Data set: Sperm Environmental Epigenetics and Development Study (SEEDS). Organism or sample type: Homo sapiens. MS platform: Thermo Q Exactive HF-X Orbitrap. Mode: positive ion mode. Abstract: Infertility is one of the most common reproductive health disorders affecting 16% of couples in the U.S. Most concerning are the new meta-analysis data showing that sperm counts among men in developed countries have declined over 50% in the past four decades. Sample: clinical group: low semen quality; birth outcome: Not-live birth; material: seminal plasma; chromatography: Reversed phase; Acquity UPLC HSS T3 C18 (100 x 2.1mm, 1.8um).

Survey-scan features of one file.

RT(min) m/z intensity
10.65 409.152 5.0e6
10.65 437.184 4.6e6
10.65 128.062 4.4e6
10.65 79.302 4.3e6
10.65 105.070 4.3e6
10.65 159.080 4.2e6
10.65 205.122 4.2e6
10.65 187.112 4.0e6
10.65 197.132 3.6e6
10.65 301.216 3.6e6
10.65 157.101 3.5e6
10.65 388.133 3.5e6
10.65 233.153 3.4e6
10.65 173.096 3.0e6
10.65 119.086 2.8e6
10.65 405.195 2.7e6
10.65 173.132 2.7e6
10.65 145.065 2.6e6
10.65 183.117 2.6e6
10.65 74.799 2.5e6
10.65 155.085 2.5e6
10.65 141.070 2.5e6
10.65 319.226 2.4e6
10.65 253.195 2.4e6
10.65 74.799 2.0e6
10.65 221.153 2.0e6
10.65 749.422 1.9e6
10.65 94.053 1.7e6
10.69 498.285 2.4e7
10.69 247.130 4.9e6
10.69 337.237 2.1e6
10.72 419.240 2.2e7
10.72 343.227 1.0e7
10.72 361.237 6.5e6
10.72 379.248 6.3e6
10.72 325.216 5.2e6
10.72 406.259 2.3e6
10.72 225.110 2.0e6
10.74 387.126 2.8e6
10.74 386.117 2.5e6
10.76 423.205 2.4e7
10.76 263.200 1.1e7
10.76 275.200 7.5e6
10.76 91.039 6.4e6
10.76 429.222 5.7e6
10.76 441.178 5.0e6
10.76 273.185 4.5e6
10.76 490.316 3.6e6
10.76 452.185 3.3e6
10.76 411.212 1.9e6
10.76 759.466 1.6e6
10.78 438.170 3.6e6
10.80 423.237 1.6e7
10.80 412.215 1.3e7
10.80 445.219 1.0e7
10.80 145.101 8.4e6
10.80 261.148 7.4e6
10.80 163.112 5.5e6
10.80 219.138 5.4e6
10.80 387.216 4.9e6
10.80 259.169 4.7e6
10.80 498.285 4.7e6
10.80 388.133 4.7e6
10.80 411.147 3.9e6
10.80 263.179 3.7e6
10.80 191.107 3.4e6
10.80 175.112 3.4e6
10.80 389.141 3.2e6
10.80 133.101 3.2e6
10.80 379.186 3.1e6
10.80 121.065 2.8e6
10.80 203.107 1.9e6
10.80 247.169 1.8e6
10.80 355.248 1.6e6
10.82 331.226 3.4e7
10.82 386.199 2.2e7
10.82 743.404 2.1e7
10.82 727.440 1.9e7
10.82 407.151 1.6e7
10.82 372.205 1.5e7
10.82 397.196 1.4e7
10.82 129.070 1.3e7
10.82 107.049 1.3e7
10.82 91.054 1.3e7
10.82 93.802 1.3e7
10.82 363.200 1.2e7
10.82 201.127 1.1e7
10.82 391.187 1.0e7
10.82 171.117 9.8e6
10.82 105.070 9.4e6
10.82 107.086 8.9e6
10.82 93.803 8.8e6
10.82 143.086 8.7e6
10.82 117.070 8.7e6
10.82 229.159 8.6e6
10.82 147.080 8.3e6
10.82 83.804 8.0e6
10.82 466.316 8.0e6
10.82 131.086 7.7e6
10.82 133.065 7.5e6
10.82 128.062 7.3e6
10.82 79.301 7.1e6
10.82 189.127 7.0e6
10.82 243.138 6.8e6
10.82 157.101 6.6e6
10.82 187.112 6.6e6
10.82 159.117 6.6e6
10.82 74.799 6.5e6
10.82 159.080 6.5e6
10.82 199.112 6.1e6
10.82 239.143 6.1e6
10.82 115.054 6.1e6
10.82 253.195 6.0e6
10.82 205.122 6.0e6
10.82 145.065 5.8e6
10.82 185.132 5.7e6
10.82 183.117 5.7e6
10.82 83.805 5.6e6
10.82 177.127 5.6e6
10.82 141.070 5.5e6
10.82 385.258 5.4e6
10.82 79.302 5.2e6
10.82 749.421 5.0e6
10.82 95.086 5.0e6
10.82 173.096 4.6e6
10.82 155.086 4.6e6
10.82 74.799 4.5e6
10.82 215.143 4.4e6
10.82 406.144 4.3e6
10.82 94.041 4.1e6
10.82 169.101 3.9e6
10.82 217.122 3.9e6
10.82 119.086 3.8e6
10.82 109.065 3.5e6
10.82 193.122 3.4e6
10.82 233.154 3.3e6
10.82 406.154 3.2e6
10.82 147.117 3.2e6
10.82 81.070 3.0e6
10.82 231.138 3.0e6
10.82 161.096 2.9e6
10.82 197.132 2.9e6
10.82 370.259 2.7e6
10.82 245.154 2.6e6
10.82 211.148 2.6e6
10.82 94.053 2.5e6
10.82 173.133 2.4e6
10.82 448.155 2.4e6
10.82 468.272 2.4e6
10.82 488.298 2.3e6
10.82 235.133 2.3e6
10.82 203.143 2.3e6
10.82 359.240 2.0e6
10.82 273.221 2.0e6
10.82 207.138 1.8e6
10.82 93.070 1.8e6
10.82 359.221 1.8e6
10.82 142.078 1.8e6
10.82 227.179 1.7e6
10.82 135.080 1.7e6
10.82 429.175 1.6e6
10.89 446.290 2.5e7
10.89 163.977 2.4e7
10.89 365.232 1.4e7
10.89 297.185 7.4e6
10.89 393.225 5.8e6
10.89 347.222 5.5e6
10.89 421.270 4.5e6
10.89 329.211 3.8e6
10.89 261.185 2.2e6
10.89 413.251 1.9e6
10.89 412.264 1.6e6
10.91 349.237 2.1e7
10.91 423.205 1.3e7
10.91 448.306 9.1e6
10.91 263.200 4.7e6
10.91 273.185 2.8e6
10.91 439.178 2.7e6
10.91 441.178 2.6e6
10.91 429.222 2.6e6
10.91 191.107 2.4e6
10.93 351.214 7.7e6
10.93 275.200 3.1e6
10.93 241.141 2.7e6
10.95 361.237 3.0e7
10.95 343.227 2.4e7
10.95 379.248 1.7e7
10.95 325.216 1.0e7
10.95 391.209 8.6e6
10.95 435.205 7.3e6
10.95 492.332 3.0e6
10.95 309.206 2.1e6
10.98 386.199 7.7e6
10.98 391.179 7.3e6
10.98 464.301 2.9e6
11.00 407.152 2.0e6
11.02 360.253 5.5e6
11.05 480.275 1.0e7
11.07 421.256 1.9e7
11.07 345.242 1.0e7
